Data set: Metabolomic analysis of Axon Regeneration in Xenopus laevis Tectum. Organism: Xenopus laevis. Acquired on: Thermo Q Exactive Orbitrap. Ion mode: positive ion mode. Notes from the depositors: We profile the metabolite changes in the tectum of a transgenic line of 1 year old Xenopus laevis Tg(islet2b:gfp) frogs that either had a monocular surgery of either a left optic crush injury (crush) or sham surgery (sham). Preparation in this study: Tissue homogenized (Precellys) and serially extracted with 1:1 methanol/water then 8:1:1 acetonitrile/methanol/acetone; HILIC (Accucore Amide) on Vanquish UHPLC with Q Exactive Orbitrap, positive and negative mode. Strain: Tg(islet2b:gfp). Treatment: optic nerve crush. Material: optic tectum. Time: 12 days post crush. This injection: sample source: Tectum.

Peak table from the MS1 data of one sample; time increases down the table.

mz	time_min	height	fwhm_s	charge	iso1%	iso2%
732.5510	3.94	5.7e5	6	1	41	-
500.2751	3.94	5.2e5	6	1	32	-
493.6484	3.94	4.8e5	5	3	86	-
760.5824	3.94	4.3e5	6	1	54	-
152.0562	3.94	4.2e5	6	-	-	-
577.8663	3.94	3.7e5	5	2	40	-
524.3691	3.94	3.6e5	5	1	31	-
555.3515	3.94	3.6e5	6	1	31	-
154.0718	3.94	3.5e5	35	-	-	-
78.8261	3.94	2.6e5	6	-	-	-
468.3068	3.94	2.6e5	16	1	27	-
880.5091	3.94	2.6e5	6	1	53	19
86.1637	3.94	2.5e5	6	-	-	-
81.2720	3.94	2.5e5	6	-	-	-
480.3066	3.94	2.4e5	5	-	-	-
570.3536	3.94	2.3e5	5	1	35	-
88.6095	3.94	2.3e5	6	-	-	-
83.7178	3.94	2.3e5	6	-	-	-
146.1170	3.94	2.2e5	5	-	-	-
806.5666	3.94	2.1e5	6	1	57	-
362.2521	3.94	2.1e5	5	-	-	-
76.3803	3.94	2.0e5	6	-	-	-
454.2909	3.94	1.9e5	5	-	-	-
88.6653	3.94	1.8e5	6	-	-	-
81.3277	3.94	1.8e5	6	-	-	-
198.0970	3.94	1.8e5	34	-	-	-
78.8819	3.94	1.7e5	6	-	-	-
767.4845	3.94	1.7e5	7	2	74	-
83.7736	3.94	1.6e5	6	-	-	-
86.2194	3.94	1.6e5	4	-	-	-
143.1175	3.94	1.5e5	22	-	-	-
723.4587	3.94	1.5e5	6	2	80	-
482.3222	3.94	1.5e5	18	-	-	-
91.0554	3.94	1.5e5	5	-	-	-
73.9344	3.94	1.4e5	6	-	-	-
576.4084	3.94	1.4e5	22	-	-	-
76.4360	3.94	1.3e5	6	-	-	-
701.9467	3.94	1.3e5	10	-	-	-
155.1174	3.94	1.3e5	5	-	-	-
478.9731	3.94	1.3e5	6	-	-	-
758.5665	3.94	1.2e5	6	-	-	-
91.1111	3.94	1.2e5	6	-	-	-
546.3533	3.94	1.2e5	12	-	-	-
780.5512	3.94	1.1e5	5	-	-	-
492.3066	3.94	1.1e5	7	-	-	-
198.1118	3.94	1.1e5	5	-	-	-
93.5569	3.94	1.1e5	4	-	-	-
95.9470	3.94	1.0e5	8	-	-	-
887.5521	3.94	1.0e5	14	-	-	-
746.6031	3.94	9.9e4	6	-	-	-
591.3785	3.94	9.8e4	13	-	-	-
696.4348	3.94	9.6e4	7	-	-	-
782.5663	3.94	9.3e4	20	-	-	-
960.5906	3.94	8.6e4	5	-	-	-
271.2733	3.94	8.4e4	9	-	-	-
195.1485	3.94	8.4e4	4	-	-	-
88.7210	3.94	8.2e4	6	-	-	-
136.0614	3.96	4.3e5	40	-	-	-
115.1229	3.96	2.6e5	8	-	-	-
178.0717	3.96	2.2e5	7	-	-	-
102.1261	3.96	2.0e5	15	-	-	-
533.8402	3.96	1.7e5	6	-	-	-
745.9730	3.96	1.4e5	12	-	-	-
248.2211	3.96	1.3e5	6	-	-	-
324.1499	3.96	1.2e5	8	-	-	-
103.1248	3.96	1.1e5	25	-	-	-
877.5493	3.96	9.8e4	22	-	-	-
107.0604	3.96	9.7e4	7	-	-	-
138.1216	3.97	3.5e5	29	-	-	-
114.0661	3.97	1.5e5	51	-	-	-
79.0421	3.97	1.2e5	39	-	-	-
153.0896	3.99	9.2e5	4	-	-	-
84.0577	4.02	6.8e5	21	-	-	-
856.0380	4.02	1.4e5	9	-	-	-
79.0295	4.04	1.5e5	47	-	-	-
102.1295	4.04	1.4e5	19	-	-	-
580.4062	4.04	9.9e4	15	-	-	-
83.0561	4.06	1.6e5	5	-	-	-
83.0634	4.08	1.2e5	8	-	-	-
973.5988	4.09	9.4e5	10	2	91	-
582.3693	4.09	8.1e5	13	-	-	-
582.7036	4.09	3.1e5	13	-	-	-
818.0080	4.09	2.0e5	13	2	68	-
811.5105	4.09	2.0e5	6	-	-	-
843.5267	4.09	1.9e5	21	-	-	-
597.7128	4.09	1.8e5	15	-	-	-
685.9297	4.09	1.7e5	9	-	-	-
81.2720	4.09	1.6e5	7	-	-	-
730.4581	4.09	1.5e5	9	-	-	-
696.4348	4.09	1.5e5	7	-	-	-
88.6653	4.09	1.4e5	12	-	-	-
576.3686	4.09	1.3e5	6	-	-	-
950.0858	4.09	1.3e5	10	-	-	-
821.5138	4.09	1.2e5	15	-	-	-
95.9471	4.09	1.2e5	9	-	-	-
159.1123	4.09	1.2e5	25	-	-	-
553.6868	4.09	1.1e5	18	-	-	-
440.2663	4.09	9.7e4	9	-	-	-
921.5756	4.09	9.6e4	13	2	120	-
511.8272	4.09	9.2e4	10	-	-	-
878.0506	4.09	9.0e4	15	-	-	-
67.8939	4.09	8.8e4	18	-	-	-
554.3909	4.09	8.4e4	14	-	-	-
640.4020	4.11	1.1e6	12	3	81	-
625.7266	4.11	1.1e6	17	3	95	-
951.5859	4.11	9.1e5	12	2	77	-
655.0772	4.11	7.7e5	15	3	96	-
246.2054	4.11	6.3e5	21	1	13	-
669.7526	4.11	5.7e5	8	3	83	-
843.0255	4.11	5.0e5	10	-	-	-
995.6121	4.11	3.7e5	15	2	119	-
684.4282	4.11	3.3e5	19	3	115	-
795.9950	4.11	2.5e5	14	2	80	-
862.0337	4.11	2.5e5	7	2	95	-
699.1036	4.11	2.4e5	15	1	43	-
840.0212	4.11	2.2e5	13	2	73	-
773.9823	4.11	2.1e5	8	2	96	-
884.0470	4.11	2.0e5	8	2	98	-
135.0146	4.11	1.9e5	19	-	-	-
572.2965	4.11	1.7e5	26	1	41	-
752.4712	4.11	1.7e5	18	-	-	-
130.0972	4.11	1.3e5	14	-	-	-
620.4343	4.11	1.3e5	26	-	-	-
708.4452	4.11	1.2e5	12	-	-	-
833.5233	4.11	1.2e5	23	2	88	-
165.0250	4.11	1.1e5	14	-	-	-
855.5365	4.11	1.1e5	28	-	-	-
93.5013	4.11	1.1e5	10	-	-	-
574.3120	4.11	1.1e5	10	-	-	-
96.0029	4.11	1.0e5	14	-	-	-
652.4087	4.11	1.0e5	29	-	-	-
298.2058	4.11	1.0e5	15	-	-	-
622.8951	4.11	1.0e5	5	-	-	-
93.5570	4.11	9.9e4	16	-	-	-
899.5621	4.11	9.1e4	10	-	-	-
98.3930	4.11	8.4e4	8	-	-	-
295.1277	4.13	1.4e5	27	-	-	-
170.1282	4.13	1.4e5	27	-	-	-
906.0596	4.13	1.3e5	17	2	112	-
701.4451	4.13	1.2e5	24	-	-	-
123.0915	4.13	9.1e4	25	-	-	-
83.0682	4.15	1.7e5	6	-	-	-
103.0948	4.15	1.1e5	47	-	-	-
928.0730	4.15	1.1e5	17	2	109	-
223.1725	4.15	8.2e4	47	-	-	-
254.1588	4.16	6.9e5	28	1	13	-
117.1134	4.16	6.0e5	26	-	-	-
296.2088	4.16	4.2e5	14	-	-	-
572.2867	4.16	1.8e5	23	-	-	-
729.9561	4.16	1.7e5	15	-	-	-
195.0982	4.16	1.6e5	17	-	-	-
707.9433	4.16	1.5e5	15	-	-	-
322.2397	4.16	1.5e5	18	-	-	-
479.3078	4.16	1.4e5	10	-	-	-
546.2806	4.16	1.4e5	17	-	-	-
909.5657	4.16	1.4e5	21	-	-	-
327.1399	4.16	1.0e5	12	-	-	-
664.4605	4.16	9.0e4	24	-	-	-
91.1134	4.18	6.3e5	7	-	-	-
152.0813	4.18	5.1e5	36	1	11	-
124.0822	4.18	2.9e5	57	-	-	-
96.0558	4.18	2.9e5	47	-	-	-
100.0395	4.18	2.5e5	57	-	-	-
713.7788	4.18	1.6e5	12	3	106	-
118.0861	4.18	1.5e5	39	-	-	-
67.0296	4.18	1.1e5	46	-	-	-
222.1692	4.20	6.4e5	35	-	-	-
72.0813	4.20	6.3e5	29	-	-	-
122.0810	4.20	2.5e5	24	-	-	-
420.3303	4.20	1.1e5	35	-	-	-
119.1259	4.22	8.0e5	28	-	-	-
751.9691	4.22	1.9e5	13	-	-	-
524.2964	4.22	1.6e5	23	-	-	-
670.7556	4.22	1.4e5	18	-	-	-
608.3827	4.22	1.2e5	23	-	-	-
728.4538	4.22	1.1e5	13	3	84	-
489.3125	4.22	1.0e5	34	-	-	-
784.4869	4.22	9.1e4	23	-	-	-
71.0245	4.23	4.9e5	48	-	-	-
685.5488	4.23	4.1e5	16	-	-	-
699.4378	4.23	2.9e5	4	3	68	-
284.1693	4.23	1.8e5	30	-	-	-
88.1124	4.23	1.5e5	40	-	-	-
212.1516	4.23	1.1e5	20	-	-	-
166.1069	4.23	1.0e5	41	-	-	-
328.1953	4.23	1.0e5	28	-	-	-
211.1300	4.23	8.5e4	21	-	-	-
86.0240	4.25	8.2e4	44	-	-	-
91.1135	4.27	6.4e5	24	-	-	-
206.1010	4.27	1.4e5	15	-	-	-
240.1432	4.29	2.9e5	36	-	-	-
74.0605	4.29	1.7e5	32	-	-	-
81.0462	4.29	1.1e5	12	-	-	-
686.5521	4.30	1.5e5	21	-	-	-
224.1750	4.30	9.7e4	27	-	-	-
136.0501	4.32	3.5e5	55	-	-	-
69.0452	4.32	1.7e5	48	-	-	-
82.0421	4.32	9.6e4	57	-	-	-
232.1147	4.34	1.9e5	23	-	-	-
84.0811	4.34	1.8e5	43	-	-	-
